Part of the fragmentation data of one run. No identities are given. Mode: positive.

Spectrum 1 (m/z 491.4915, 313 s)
m/z  intensità
489.263  100
489.768  83
401.176  55
488.804  54
401.222  50
199.124  49
145.052  48
284.235  47
124.080  46
480.802  45
171.141  44
119.087  43
399.181  41
237.113  40
376.243  40
333.092  39
397.236  39
201.919  38
293.137  37
481.292  37
235.135  36
488.285  36

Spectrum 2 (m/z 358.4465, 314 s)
m/z  intensità
293.126  100
135.080  78
304.147  75
166.967  72
118.058  69
340.288  69
269.068  67
225.090  63
225.114  61
215.141  57
305.895  57
315.149  57
342.288  57
339.243  55
356.289  55
110.024  51
193.121  49
321.240  45
356.210  43
232.118  42
321.136  40
337.343  25

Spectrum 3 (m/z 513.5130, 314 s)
m/z  intensità
511.284  100
511.343  53
506.238  46
409.738  41
401.204  39
416.720  39
223.046  39
511.782  38
211.086  37
397.990  36
466.943  36
439.328  35
497.403  35
510.311  35
226.142  34
227.121  34
470.877  34
510.622  34
511.226  34
423.245  33
423.961  33
493.271  33

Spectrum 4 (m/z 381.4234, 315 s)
m/z  intensità
379.205  100
153.058  78
361.180  74
196.072  70
117.072  68
210.055  68
306.989  68
329.242  68
337.131  66
142.095  60
211.060  60
217.034  60
379.135  57
379.248  56
208.084  53
339.661  53
109.060  52
199.056  52
361.238  51
265.146  49
310.219  48
362.237  48

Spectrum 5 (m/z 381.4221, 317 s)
m/z  intensità
379.211  100
254.135  54
335.187  47
375.706  46
91.051  42
173.072  38
212.134  38
255.085  38
275.176  38
225.144  37
363.200  37
120.090  36
191.100  36
232.075  36
239.303  36
347.244  36
110.072  35
175.072  34
122.133  33
193.168  30
346.261  30
149.098  30

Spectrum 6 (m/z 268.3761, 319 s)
m/z  intensità
223.151  100
229.086  93
113.059  70
221.022  67
128.163  65
211.193  65
229.217  65
245.079  65
174.131  64
251.213  59
205.070  57
212.102  54
191.144  52
177.114  49
180.886  49
221.045  49
247.236  49
244.039  48
253.191  46
153.135  43
211.092  42
205.139  28

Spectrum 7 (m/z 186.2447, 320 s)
m/z  intensità
169.082  100
142.119  94
158.024  92
114.965  90
167.080  90
131.083  89
163.120  85
180.111  85
132.067  81
145.954  79
170.155  79
128.105  77
167.103  71
150.907  60
176.180  46
157.137  37

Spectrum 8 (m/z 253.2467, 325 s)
m/z  intensità
203.106  100
170.922  88
193.993  80
245.132  77
233.184  75
223.990  70
251.160  68
97.991  63
211.984  60
251.125  60
107.964  55
219.212  55
127.113  53
237.215  53
242.116  53
157.063  50
149.128  30
121.098  15

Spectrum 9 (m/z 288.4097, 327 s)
m/z  intensità
270.276  100
271.280  38
120.925  24
188.936  23
199.197  23
171.109  21
170.010  20
253.270  19
269.264  18
147.930  18
240.262  17
270.234  17
128.105  16
273.216  15
134.032  12
181.125  12
270.781  12
252.263  11
265.305  9
272.142  4

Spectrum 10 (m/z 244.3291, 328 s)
m/z  intensità
227.202  100
226.212  53
171.130  52
99.082  42
184.169  40
190.149  40
189.119  37
228.212  37
183.179  36
123.116  35
211.057  34
131.969  33
148.041  33
242.297  33
242.243  31
205.093  27
226.187  26
225.186  24
235.743  23
127.107  7

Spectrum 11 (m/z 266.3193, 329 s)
m/z  intensità
228.151  100
177.008  96
242.841  89
205.187  88
249.249  84
264.139  79
177.127  58
105.070  47
232.227  47
149.028  18

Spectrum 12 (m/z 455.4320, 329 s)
m/z  intensità
417.305  100
291.191  92
356.875  87
447.267  80
126.001  78
265.174  77
185.131  72
249.076  72
444.737  67
365.129  65
199.169  63
203.049  63
428.262  63
221.145  58
453.252  58
264.074  57
453.203  57
413.282  55
197.127  53
247.179  52
267.194  50
287.198  50

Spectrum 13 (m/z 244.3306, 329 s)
m/z  intensità
227.201  100
181.031  79
209.133  68
183.171  66
173.116  65
121.832  62
131.013  62
207.069  62
182.794  61
225.146  56
151.004  54
238.100  46
154.999  39
157.087  37
225.182  35
242.267  35
193.204  8
121.069  6

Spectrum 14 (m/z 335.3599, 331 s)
m/z  intensità
333.205  100
244.994  79
333.116  64
169.095  61
240.159  61
263.004  60
209.044  59
195.128  56
238.992  56
253.251  56
173.892  53
209.116  45
145.066  44
277.163  41
126.981  40
171.135  39
194.087  37
333.309  35
333.167  33
224.749  28
145.099  21
244.150  16

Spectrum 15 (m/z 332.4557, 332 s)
m/z  intensità
314.305  100
296.292  93
279.266  39
269.260  32
224.117  30
330.293  29
274.106  25
149.059  24
239.232  23
171.041  23
310.755  22
288.257  21
223.168  21
226.255  21
274.078  21
225.818  20
93.004  19
227.871  19
217.051  18
290.153  18
139.131  17
228.737  17

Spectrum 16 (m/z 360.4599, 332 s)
m/z  intensità
256.290  100
293.215  87
134.103  80
343.253  77
327.223  75
255.236  72
322.271  68
250.081  67
342.295  65
211.083  64
313.148  64
341.313  59
123.034  57
307.261  57
358.817  57
245.156  54
310.085  51
256.233  49
336.130  49
244.119  43
345.032  43
191.143  41

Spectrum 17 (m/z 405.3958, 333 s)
m/z  intensità
385.227  100
403.238  97
282.797  72
291.191  71
327.155  70
319.195  67
227.959  66
359.175  64
340.167  62
308.172  61
257.135  59
217.054  57
237.067  57
367.200  57
247.163  55
165.090  53
337.197  53
171.106  51
346.134  51
352.184  51
358.150  50
386.247  47

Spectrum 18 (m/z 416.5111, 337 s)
m/z  intensità
130.015  100
235.175  90
147.079  88
209.096  86
249.220  86
259.178  86
380.299  86
372.854  78
241.249  76
129.054  75
397.212  73
379.155  71
210.921  68
399.225  68
257.005  66
281.137  66
389.429  66
119.082  64
189.124  64
208.929  64
249.180  64
295.215  64

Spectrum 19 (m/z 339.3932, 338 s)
m/z  intensità
337.102  100
281.181  11
337.167  10
257.100  10
292.847  9
299.166  9
157.099  9
323.175  9
317.165  8
121.064  8
206.120  8
139.047  8
153.097  8
271.147  8
319.234  8
322.053  7
182.847  7
291.191  7
185.074  7
293.201  7
208.009  7
284.288  7

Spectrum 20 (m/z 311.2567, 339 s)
m/z  intensità
142.936  100
293.210  44
309.206  35
265.149  34
153.089  33
165.093  33
303.672  31
281.140  30
121.060  29
296.262  29
151.110  28
303.720  28
235.169  26
208.145  25
148.046  24
141.957  24
177.124  24
197.994  24
149.064  23
142.896  23
271.256  23
189.018  22

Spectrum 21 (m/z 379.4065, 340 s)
m/z  intensità
246.089  100
363.283  93
210.921  88
333.190  84
229.120  83
341.192  83
345.262  83
363.253  81
141.091  79
125.095  78
233.062  76
255.132  76
260.141  76
236.039  74
363.219  74
377.232  74
339.089  71
348.728  69
177.164  67
231.167  66
377.344  66
363.314  64

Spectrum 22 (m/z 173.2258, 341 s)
m/z  intensità
158.120  100
158.079  74
103.073  69
131.086  64

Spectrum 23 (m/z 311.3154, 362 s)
m/z  intensità
309.122  100
133.086  71
267.279  66
128.059  64
161.138  61
291.195  59
203.040  57
135.044  53
309.158  52
140.111  50
159.028  50
292.218  49
109.059  48
285.128  48
296.293  44
136.050  42
295.209  42
143.002  40
271.135  40
258.862  37
264.203  37
219.102  34

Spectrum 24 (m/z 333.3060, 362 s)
m/z  intensità
253.213  100
331.189  59
331.211  56
272.161  55
293.202  54
255.225  48
331.141  46
107.088  42
299.226  42
294.143  41
260.144  40
213.042  39
284.295  39
313.273  39
102.876  37
207.135  37
313.187  37
252.258  35
254.219  35
318.209  34
331.108  34
290.167  33

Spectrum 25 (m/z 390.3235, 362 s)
m/z  intensità
349.137  100
367.150  62
261.194  42
301.937  38
307.153  37
192.828  36
295.243  34
368.144  34
373.274  33
221.119  33
351.152  33
352.129  32
253.212  30
373.150  30
243.165  30
157.097  29
349.185  29
350.138  29
352.155  29
158.938  28
162.941  28
363.204  26

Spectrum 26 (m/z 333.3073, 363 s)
m/z  intensità
253.216  100
271.233  32
266.781  30
165.069  25
209.125  24
289.171  24
305.172  23
203.083  22
331.362  22
331.195  21
312.819  20
313.185  17
331.330  17
296.170  11
254.215  10
315.199  10

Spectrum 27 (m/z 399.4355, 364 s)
m/z  intensità
297.298  100
296.298  85
282.282  69
99.043  61
213.109  55
275.193  55
383.274  55
239.232  53
133.079  51
210.104  51
267.152  49
360.150  48
355.145  47
383.340  47
159.118  46
296.975  46
305.019  45
237.058  44
356.181  44
338.266  43
231.158  42
195.092  41

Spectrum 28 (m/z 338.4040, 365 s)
m/z  intensità
243.005  100
278.082  93
295.116  90
322.254  88
309.172  85
206.162  82
296.295  80
237.147  78
265.179  78
299.178  78
151.957  77
335.115  75
287.161  68
335.213  60
262.995  58
333.208  58
216.170  55
215.065  47
279.225  47
305.273  35
323.663  35
310.156  23

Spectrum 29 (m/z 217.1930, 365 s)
m/z  intensità
154.103  100
215.223  94
187.118  92
202.026  92
215.252  90
135.005  88
174.985  79
191.102  77

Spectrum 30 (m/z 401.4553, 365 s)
m/z  intensità
296.292  100
358.146  61
167.067  42
297.294  39
383.146  38
341.259  37
183.060  37
384.253  36
147.117  35
372.259  34
239.235  34
258.123  34
399.275  34
295.181  33
323.269  32
257.244  31
363.125  31
385.287  31
399.372  31
218.105  30
132.101  29
337.144  29

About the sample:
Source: Homo sapiens
MS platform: maXis
Preparation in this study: Moist swabs (50% ethanol), extracted in ethanol-water (1:1); reverse-phase C18 LC, ESI positive, Bruker maXis Impact MS/MS.
Material: skin swab
Method: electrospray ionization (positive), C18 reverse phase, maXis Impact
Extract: ethanol-water (1:1)
Clinical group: healthy
Dataset: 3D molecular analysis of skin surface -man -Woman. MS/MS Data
